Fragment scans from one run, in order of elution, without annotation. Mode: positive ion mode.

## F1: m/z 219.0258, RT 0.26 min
  84.963 9
  129.004 34
  143.993 11
  147.013 41
  149.011 10
  159.011 15
  161.028 13
  162.005 8
  177.021 17
  178.032 15
  179.023 14
  186.110 21
  204.120 9
  219.029 100

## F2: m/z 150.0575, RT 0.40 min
  82.016 8
  104.051 29
  128.009 8
  129.001 13
  133.033 59
  135.031 10
  146.033 16
  150.056 100

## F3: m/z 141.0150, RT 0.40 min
  81.045 3
  83.051 3
  97.968 7
  107.087 2
  112.041 5
  113.964 3
  116.982 3
  123.051 8
  123.081 2
  131.971 3
  134.995 3
  136.951 4
  141.016 100

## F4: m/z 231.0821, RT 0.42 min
  127.055 3
  158.011 3
  162.988 5
  186.115 3
  191.003 3
  194.080 4
  205.023 4
  207.014 6
  208.085 3
  213.977 5
  214.076 6
  215.131 3
  229.157 10
  231.082 100

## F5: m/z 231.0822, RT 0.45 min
  85.029 14
  86.061 10
  86.097 12
  132.955 11
  134.043 16
  143.029 11
  153.017 12
  190.987 12
  202.092 11
  204.979 12
  207.010 13
  212.929 11
  229.146 20
  231.080 100

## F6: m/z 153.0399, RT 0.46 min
  78.999 5
  89.058 7
  110.034 6
  125.004 7
  129.021 6
  130.020 10
  136.015 11
  137.045 6
  146.026 8
  147.021 8
  153.038 100

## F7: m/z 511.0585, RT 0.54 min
  156.979 42
  174.990 38
  193.002 34
  211.014 11
  231.079 7
  275.007 100
  276.008 10
  277.025 5
  293.018 96
  294.022 9
  297.003 6
  339.216 5
  393.038 31
  508.146 6

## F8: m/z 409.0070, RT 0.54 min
  162.966 28
  172.953 38
  173.955 18
  183.075 22
  190.965 66
  228.978 18
  231.079 45
  272.965 19
  279.163 17
  290.979 100
  308.991 53
  325.990 23
  339.223 61
  363.149 18

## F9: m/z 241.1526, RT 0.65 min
  125.074 6
  154.983 6
  166.068 6
  183.082 7
  186.044 7
  195.000 6
  195.918 7
  196.179 7
  196.912 7
  198.980 10
  203.017 12
  209.129 9
  223.064 7
  241.152 100

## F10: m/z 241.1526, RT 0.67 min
  84.081 9
  101.064 10
  122.135 8
  166.082 8
  173.123 7
  174.983 7
  182.075 7
  195.968 8
  197.100 7
  204.019 8
  213.008 8
  218.986 10
  224.088 8
  241.151 100

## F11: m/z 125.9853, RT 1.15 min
  84.960 100
  97.005 8
  102.972 22
  124.012 8
  125.984 9

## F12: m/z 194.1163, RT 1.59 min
  98.962 6
  107.959 6
  130.965 6
  135.047 18
  136.948 6
  137.011 6
  149.008 5
  152.938 6
  171.986 6
  173.987 5
  175.099 8
  175.941 9
  187.036 5
  194.115 100

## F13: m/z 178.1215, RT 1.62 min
  91.057 13
  112.990 7
  119.050 10
  120.053 7
  130.996 6
  150.016 5
  154.074 7
  155.036 6
  156.079 5
  161.059 5
  164.083 6
  167.027 9
  175.113 8
  178.120 100

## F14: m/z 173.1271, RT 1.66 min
  91.061 15
  111.076 13
  114.091 41
  130.992 10
  131.117 32
  140.027 14
  143.995 32
  145.955 9
  149.941 18
  150.014 30
  158.014 11
  166.986 12
  167.009 9
  173.124 100

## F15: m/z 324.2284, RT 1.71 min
  86.095 17
  120.079 29
  130.083 25
  144.085 20
  146.064 34
  160.061 18
  216.120 18
  236.086 27
  236.126 35
  265.078 20
  301.018 17
  307.205 18
  310.122 28
  324.232 100

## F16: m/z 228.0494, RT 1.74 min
  84.045 15
  98.095 13
  98.977 25
  134.995 20
  135.077 14
  138.054 13
  139.037 20
  141.002 14
  156.062 17
  169.021 13
  176.020 17
  182.045 18
  209.089 18
  228.048 100

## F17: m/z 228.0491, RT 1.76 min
  86.094 9
  103.020 10
  116.072 21
  137.061 10
  142.085 10
  145.025 8
  156.064 11
  163.939 8
  167.066 18
  181.092 11
  197.056 9
  207.032 10
  209.092 8
  228.047 100

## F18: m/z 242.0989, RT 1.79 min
  83.088 8
  127.048 12
  128.154 6
  141.104 7
  142.017 6
  153.056 8
  175.078 8
  178.027 7
  194.991 9
  206.050 6
  218.984 9
  225.166 10
  235.136 7
  242.096 100

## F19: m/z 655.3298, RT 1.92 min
  142.052 3
  182.082 3
  197.090 4
  199.106 5
  225.088 3
  229.073 3
  231.132 26
  232.135 5
  310.135 3
  332.174 5
  558.277 16
  559.276 6
  653.189 3
  655.331 100

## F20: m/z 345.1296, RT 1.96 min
  84.082 11
  120.079 9
  185.089 9
  201.120 8
  231.072 8
  284.112 9
  302.132 13
  326.126 9
  327.125 16
  334.157 8
  343.137 8
  343.182 14
  343.222 11
  345.131 100

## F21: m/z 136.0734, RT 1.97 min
  118.942 8
  124.055 12
  126.021 9
  136.072 100

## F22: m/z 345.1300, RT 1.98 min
  84.081 7
  132.044 9
  198.086 6
  201.123 6
  213.128 9
  245.067 7
  263.168 6
  284.111 11
  302.119 9
  310.117 6
  326.142 6
  327.118 13
  343.197 6
  345.128 100

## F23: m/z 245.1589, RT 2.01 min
  81.072 5
  84.085 5
  86.099 11
  107.052 8
  114.066 43
  114.089 8
  115.071 8
  132.098 7
  176.145 5
  195.847 5
  196.106 4
  221.155 7
  228.069 5
  245.158 100

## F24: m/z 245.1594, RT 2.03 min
  85.062 9
  114.065 41
  115.063 8
  129.139 8
  132.078 8
  149.055 8
  151.073 12
  161.109 10
  162.020 8
  162.076 10
  176.068 8
  201.097 10
  227.075 13
  245.156 100

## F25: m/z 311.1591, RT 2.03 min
  86.098 23
  129.100 18
  130.086 25
  136.074 26
  140.069 17
  166.127 17
  169.029 20
  255.092 18
  256.276 16
  265.140 24
  293.123 20
  294.135 30
  309.180 25
  311.157 100

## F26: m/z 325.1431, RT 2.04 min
  86.095 32
  150.064 15
  159.074 19
  166.060 29
  166.084 29
  168.115 20
  211.109 33
  211.136 23
  213.109 18
  221.100 15
  307.092 14
  323.091 16
  323.155 20
  325.146 100

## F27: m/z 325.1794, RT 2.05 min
  84.080 28
  116.070 25
  130.086 33
  131.080 34
  137.054 30
  147.113 25
  154.050 25
  159.097 20
  165.046 22
  166.060 55
  238.144 22
  281.068 22
  309.130 31
  325.181 100

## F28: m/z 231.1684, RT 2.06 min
  80.060 8
  86.099 15
  117.073 27
  120.079 8
  131.048 8
  132.101 44
  135.056 9
  160.074 9
  171.108 8
  179.031 11
  211.018 10
  213.129 10
  226.966 8
  231.167 100

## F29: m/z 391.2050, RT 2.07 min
  86.098 14
  230.134 30
  231.176 15
  307.167 21
  309.179 34
  319.174 18
  355.187 50
  357.202 35
  372.685 19
  373.202 25
  375.207 55
  376.216 15
  389.196 12
  391.203 100

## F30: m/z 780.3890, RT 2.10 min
  228.108 5
  243.105 9
  293.134 4
  322.148 5
  332.171 7
  340.152 5
  390.055 4
  437.211 26
  438.216 9
  441.236 4
  575.083 4
  647.359 5
  673.161 4
  780.388 100

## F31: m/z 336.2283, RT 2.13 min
  84.080 74
  120.078 43
  138.061 39
  147.039 37
  168.081 38
  206.115 85
  217.135 34
  220.038 41
  234.123 100
  236.135 43
  278.174 48
  278.203 38
  281.157 40
  334.165 66

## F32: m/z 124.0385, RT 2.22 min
  123.051 13
  123.092 10
  124.038 100
  124.066 7

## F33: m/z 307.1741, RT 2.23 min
  84.083 29
  86.062 23
  86.094 34
  112.089 60
  140.107 25
  146.025 70
  156.082 40
  205.078 21
  209.072 23
  264.026 25
  271.113 29
  288.164 38
  289.075 27
  307.170 100

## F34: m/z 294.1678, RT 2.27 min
  99.081 8
  102.092 10
  110.071 11
  123.044 13
  129.102 13
  136.073 15
  243.811 10
  249.160 12
  270.032 11
  273.142 8
  278.143 8
  284.155 13
  285.177 10
  294.168 100

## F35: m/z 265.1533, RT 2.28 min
  84.081 58
  109.066 71
  116.065 64
  166.085 100
  169.072 55
  187.123 71
  192.060 78
  210.103 62
  218.081 62
  220.149 51
  247.095 58
  254.066 67
  259.118 55
  263.122 67

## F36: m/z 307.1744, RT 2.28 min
  112.088 46
  158.058 41
  168.076 24
  175.084 50
  189.167 23
  221.092 37
  223.787 24
  243.072 27
  250.025 23
  261.089 49
  288.242 27
  289.079 44
  305.108 34
  307.179 100

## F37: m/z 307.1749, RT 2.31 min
  86.098 47
  112.084 34
  113.069 33
  130.095 29
  157.076 33
  158.058 41
  219.027 27
  221.090 26
  253.054 28
  261.078 37
  289.071 29
  300.169 35
  305.165 40
  307.177 100

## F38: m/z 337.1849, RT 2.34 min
  112.091 17
  120.080 14
  129.060 13
  136.076 16
  137.056 14
  194.078 12
  206.071 12
  217.100 14
  226.116 15
  251.108 17
  322.147 13
  335.151 19
  335.246 12
  337.186 100

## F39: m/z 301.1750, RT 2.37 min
  117.135 12
  130.065 21
  143.116 12
  146.058 13
  169.075 11
  171.110 23
  207.060 14
  243.088 11
  277.050 14
  284.102 12
  285.112 12
  291.033 17
  299.197 15
  301.175 100

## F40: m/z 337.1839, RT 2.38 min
  116.068 22
  118.085 27
  120.081 24
  130.060 33
  144.096 24
  183.092 20
  195.118 23
  233.159 22
  255.064 20
  277.113 18
  320.126 28
  335.122 23
  335.170 35
  337.183 100

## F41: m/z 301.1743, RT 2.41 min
  86.096 17
  107.051 26
  137.061 15
  144.047 14
  164.041 14
  171.109 22
  208.083 17
  214.120 16
  222.117 16
  225.776 13
  281.191 15
  292.223 18
  299.091 40
  301.174 100

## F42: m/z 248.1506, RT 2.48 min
  84.080 5
  112.110 5
  119.048 4
  129.136 6
  131.049 5
  155.117 16
  210.066 5
  225.089 77
  226.092 13
  227.141 8
  229.201 21
  230.206 4
  240.141 10
  248.151 100

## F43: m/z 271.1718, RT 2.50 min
  107.049 25
  112.112 14
  129.140 11
  150.066 18
  151.072 8
  155.116 21
  165.090 28
  189.131 14
  191.069 100
  192.074 26
  206.115 11
  229.201 18
  269.174 10
  271.173 20

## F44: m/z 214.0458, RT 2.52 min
  84.080 4
  84.943 4
  116.073 6
  125.977 4
  137.059 5
  143.997 4
  149.132 5
  153.011 4
  171.060 5
  181.034 5
  203.055 11
  206.056 4
  214.046 100

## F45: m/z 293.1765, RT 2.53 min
  107.048 5
  114.103 12
  131.132 11
  132.119 5
  160.080 6
  178.081 7
  195.081 10
  200.126 7
  214.120 6
  231.151 12
  237.092 7
  266.032 19
  286.350 6
  293.178 100

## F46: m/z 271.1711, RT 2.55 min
  107.049 43
  112.111 9
  137.058 5
  149.059 7
  150.067 16
  155.118 14
  165.090 34
  189.131 22
  191.069 100
  192.071 18
  229.201 17
  250.169 11
  261.056 5
  271.167 22

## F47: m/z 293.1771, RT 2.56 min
  97.102 12
  114.103 10
  122.062 10
  131.132 10
  132.080 17
  132.134 11
  177.052 12
  191.067 11
  198.126 11
  205.100 11
  214.117 20
  243.100 17
  260.111 12
  293.179 100

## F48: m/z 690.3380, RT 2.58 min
  175.083 11
  212.072 11
  213.121 100
  214.123 13
  233.135 10
  266.097 12
  329.111 17
  347.116 18
  533.689 11
  636.329 14
  672.319 11
  673.330 15
  688.347 16
  690.334 48

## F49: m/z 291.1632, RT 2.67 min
  102.084 11
  110.069 11
  115.066 12
  131.131 13
  147.121 12
  153.058 10
  173.076 10
  190.015 12
  202.094 10
  233.040 10
  237.019 14
  262.061 13
  270.873 12
  291.163 100

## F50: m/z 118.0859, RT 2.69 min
  105.521 9
  118.086 100

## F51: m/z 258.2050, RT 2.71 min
  107.047 18
  123.122 21
  164.106 11
  171.044 12
  209.980 13
  221.791 11
  221.917 13
  222.183 21
  236.111 11
  238.086 11
  240.188 36
  248.089 11
  249.037 11
  258.209 100

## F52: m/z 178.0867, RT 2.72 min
  76.022 28
  105.035 13
  119.054 41
  122.027 100
  124.023 28
  131.067 13
  133.090 21
  134.062 17
  137.060 48
  147.066 15
  150.090 26
  158.093 14
  165.108 13
  174.090 21

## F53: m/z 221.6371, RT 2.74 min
  100.077 10
  107.049 100
  112.104 6
  120.078 8
  121.065 12
  150.102 7
  169.045 11
  183.056 9
  187.027 9
  192.089 6
  206.114 33
  207.076 7
  207.120 6
  215.063 11

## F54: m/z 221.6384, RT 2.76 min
  107.050 100
  119.045 6
  121.082 8
  130.085 9
  137.065 9
  138.100 10
  148.087 6
  151.021 9
  154.913 8
  156.134 6
  159.085 10
  206.033 8
  206.114 43
  220.138 8

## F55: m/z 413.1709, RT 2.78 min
  86.096 7
  116.067 10
  134.060 8
  156.074 6
  162.089 10
  167.082 8
  174.090 15
  190.122 7
  201.111 8
  204.135 11
  214.117 9
  232.133 19
  250.141 100
  251.143 26

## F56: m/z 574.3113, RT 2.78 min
  150.091 26
  204.121 7
  205.127 8
  206.117 8
  213.119 10
  275.137 7
  347.172 8
  354.214 13
  399.163 8
  423.177 8
  520.277 39
  521.273 12
  572.328 8
  574.307 100

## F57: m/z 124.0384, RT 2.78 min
  107.022 7
  124.038 100

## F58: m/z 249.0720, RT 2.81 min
  88.076 11
  115.102 12
  146.133 12
  155.123 16
  160.067 12
  167.129 12
  177.082 10
  191.087 12
  213.056 14
  225.079 18
  226.156 11
  227.051 11
  231.106 13
  249.069 100

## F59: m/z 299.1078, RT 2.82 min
  86.096 8
  109.100 10
  118.086 9
  135.060 8
  144.085 8
  151.076 8
  168.061 8
  171.104 9
  180.104 16
  253.155 9
  256.137 10
  268.159 9
  297.193 9
  299.105 100

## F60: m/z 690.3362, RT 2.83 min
  164.072 13
  213.122 100
  248.091 11
  265.160 13
  273.138 10
  329.115 17
  436.142 16
  442.188 10
  505.782 11
  597.695 11
  672.303 18
  673.342 13
  687.242 13
  690.341 65

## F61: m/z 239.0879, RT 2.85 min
  124.075 7
  151.034 7
  170.072 8
  170.995 8
  179.068 12
  184.092 7
  197.192 11
  198.048 12
  203.173 8
  206.103 15
  211.111 7
  221.075 7
  234.146 7
  239.086 100

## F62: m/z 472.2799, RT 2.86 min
  205.130 2
  206.117 21
  207.116 3
  236.127 9
  249.076 3
  255.094 3
  276.204 3
  277.193 3
  294.214 5
  306.217 3
  307.203 4
  413.134 2
  455.260 4
  472.279 100

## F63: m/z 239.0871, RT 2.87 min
  117.071 8
  123.111 9
  131.052 10
  131.088 7
  149.132 6
  160.089 8
  177.053 8
  177.958 7
  186.117 7
  203.118 8
  216.976 10
  217.960 10
  228.121 11
  239.085 100

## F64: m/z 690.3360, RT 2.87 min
  195.112 12
  206.112 10
  212.072 14
  213.122 99
  241.079 10
  248.093 18
  255.121 13
  311.112 10
  363.299 10
  460.206 16
  562.143 12
  636.303 13
  672.312 21
  690.339 100

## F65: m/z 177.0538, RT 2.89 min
  79.000 6
  97.992 6
  119.047 7
  121.994 7
  128.141 8
  131.002 15
  134.033 13
  144.042 9
  145.027 87
  146.017 9
  149.014 11
  151.073 6
  163.027 6
  177.052 100

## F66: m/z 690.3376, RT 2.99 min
  194.026 14
  213.123 100
  230.088 20
  248.100 23
  365.139 24
  374.157 16
  424.193 14
  567.123 16
  606.323 15
  636.301 16
  672.328 34
  687.320 22
  687.859 19
  690.341 80

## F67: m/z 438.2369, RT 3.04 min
  146.039 15
  147.044 64
  195.085 12
  211.087 17
  236.105 14
  277.186 19
  279.171 14
  291.075 22
  292.204 25
  308.150 16
  323.090 17
  348.115 23
  415.711 18
  436.223 100

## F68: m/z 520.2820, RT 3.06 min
  110.072 14
  153.035 12
  167.080 13
  204.175 12
  206.114 27
  239.129 12
  256.238 14
  269.135 12
  381.023 13
  425.239 21
  451.155 12
  504.145 18
  507.498 26
  520.279 100

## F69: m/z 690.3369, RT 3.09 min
  126.050 15
  149.099 11
  212.073 13
  213.120 100
  311.109 20
  329.108 17
  347.135 20
  373.166 12
  425.097 13
  434.175 12
  672.301 15
  672.338 25
  673.330 12
  690.338 73

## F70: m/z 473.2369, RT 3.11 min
  116.068 7
  136.077 8
  153.058 7
  163.083 7
  223.071 8
  255.101 24
  297.114 17
  313.040 6
  315.117 7
  316.131 8
  325.099 8
  425.150 6
  462.181 7
  473.239 100

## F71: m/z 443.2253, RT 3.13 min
  131.130 21
  168.002 9
  177.051 10
  189.970 8
  194.788 11
  225.094 22
  229.155 9
  254.045 10
  260.755 9
  267.108 8
  380.211 9
  383.232 9
  427.911 16
  443.227 100

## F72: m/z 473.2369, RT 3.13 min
  114.101 13
  129.096 8
  267.081 10
  269.154 8
  297.110 8
  310.062 12
  331.161 13
  389.107 8
  408.973 10
  428.139 11
  428.250 11
  458.217 9
  471.264 9
  473.239 100

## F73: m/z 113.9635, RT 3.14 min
  90.934 6
  90.949 34
  113.965 100

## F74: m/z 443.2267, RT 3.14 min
  84.047 13
  120.081 17
  135.063 11
  167.088 21
  244.125 13
  245.076 18
  285.076 11
  287.068 11
  298.140 24
  331.176 14
  339.214 11
  366.160 15
  441.125 11
  443.230 100

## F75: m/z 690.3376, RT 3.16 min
  86.093 11
  177.059 10
  197.072 11
  197.794 11
  213.123 100
  248.090 13
  499.266 10
  568.558 10
  593.263 11
  636.300 11
  672.320 18
  672.355 15
  683.313 14
  690.337 54

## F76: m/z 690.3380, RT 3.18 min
  164.068 25
  200.090 21
  213.121 100
  214.124 19
  248.089 18
  329.103 19
  347.121 18
  433.241 17
  603.179 23
  606.292 26
  636.307 25
  672.319 31
  674.306 17
  690.336 59

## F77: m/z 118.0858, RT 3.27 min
  94.946 8
  101.056 18
  118.088 100

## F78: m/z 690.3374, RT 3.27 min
  122.071 10
  213.120 100
  248.093 15
  281.090 12
  311.101 11
  329.115 24
  347.129 16
  365.137 10
  424.189 19
  425.185 13
  538.181 12
  606.282 10
  672.329 34
  690.335 45

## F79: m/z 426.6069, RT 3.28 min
  167.060 11
  200.021 11
  203.027 12
  265.030 11
  265.149 11
  349.073 10
  361.077 13
  376.082 17
  385.103 11
  406.094 100
  407.094 18
  415.098 11
  424.192 11
  424.237 23

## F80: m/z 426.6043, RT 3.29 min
  114.065 22
  201.030 19
  251.045 19
  297.129 22
  301.060 60
  307.049 38
  331.070 18
  346.071 18
  361.080 36
  387.041 19
  406.095 100
  409.198 19
  424.201 26
  424.231 35

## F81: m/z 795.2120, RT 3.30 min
  127.040 10
  173.128 10
  249.076 8
  332.182 9
  361.145 8
  396.056 9
  408.182 9
  421.113 10
  464.113 8
  556.282 8
  585.710 8
  777.197 39
  778.219 16
  795.208 100

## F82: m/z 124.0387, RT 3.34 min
  111.040 6
  124.039 100

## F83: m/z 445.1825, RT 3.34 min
  86.095 5
  209.085 6
  223.172 4
  253.060 5
  272.153 4
  312.233 8
  321.036 4
  373.094 5
  384.226 4
  406.088 5
  426.273 7
  443.215 13
  443.257 5
  445.183 100

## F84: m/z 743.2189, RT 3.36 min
  137.059 17
  337.065 13
  361.073 10
  379.083 15
  391.076 10
  409.087 10
  503.134 8
  533.156 8
  587.152 14
  588.143 8
  653.190 14
  725.198 14
  726.217 8
  743.218 100

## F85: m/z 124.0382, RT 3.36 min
  84.963 6
  124.038 100

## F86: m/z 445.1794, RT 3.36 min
  151.008 6
  166.082 8
  178.050 8
  198.131 6
  219.129 8
  220.127 7
  311.898 7
  317.154 7
  323.929 6
  352.109 12
  429.128 10
  443.205 8
  443.241 10
  445.183 100

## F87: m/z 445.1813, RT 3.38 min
  86.095 13
  104.056 15
  106.035 13
  126.020 13
  224.088 13
  306.961 13
  329.100 16
  334.673 16
  339.211 15
  382.669 13
  431.445 13
  443.209 19
  443.250 16
  445.183 100

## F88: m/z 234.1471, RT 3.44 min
  112.027 12
  119.076 10
  131.088 13
  170.047 10
  174.083 11
  177.115 16
  187.027 10
  192.136 11
  194.049 13
  204.095 9
  210.105 15
  210.934 10
  218.073 12
  234.147 100

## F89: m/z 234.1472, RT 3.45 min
  103.050 6
  121.082 6
  122.008 5
  146.062 6
  147.115 6
  149.004 5
  173.080 7
  188.097 6
  192.133 12
  194.053 7
  198.156 7
  204.046 7
  224.055 5
  234.145 100

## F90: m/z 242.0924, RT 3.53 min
  80.057 10
  81.065 13
  115.977 11
  131.048 10
  137.059 22
  178.139 13
  185.050 10
  196.046 10
  197.013 16
  205.097 10
  215.023 13
  222.083 11
  232.049 15
  242.095 100

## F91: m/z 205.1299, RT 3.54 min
  109.100 3
  111.079 4
  121.026 5
  130.068 4
  177.016 4
  178.122 11
  181.004 3
  196.134 7
  203.039 6
  205.129 100

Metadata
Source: Mus musculus
Instrument: maXis
Preparation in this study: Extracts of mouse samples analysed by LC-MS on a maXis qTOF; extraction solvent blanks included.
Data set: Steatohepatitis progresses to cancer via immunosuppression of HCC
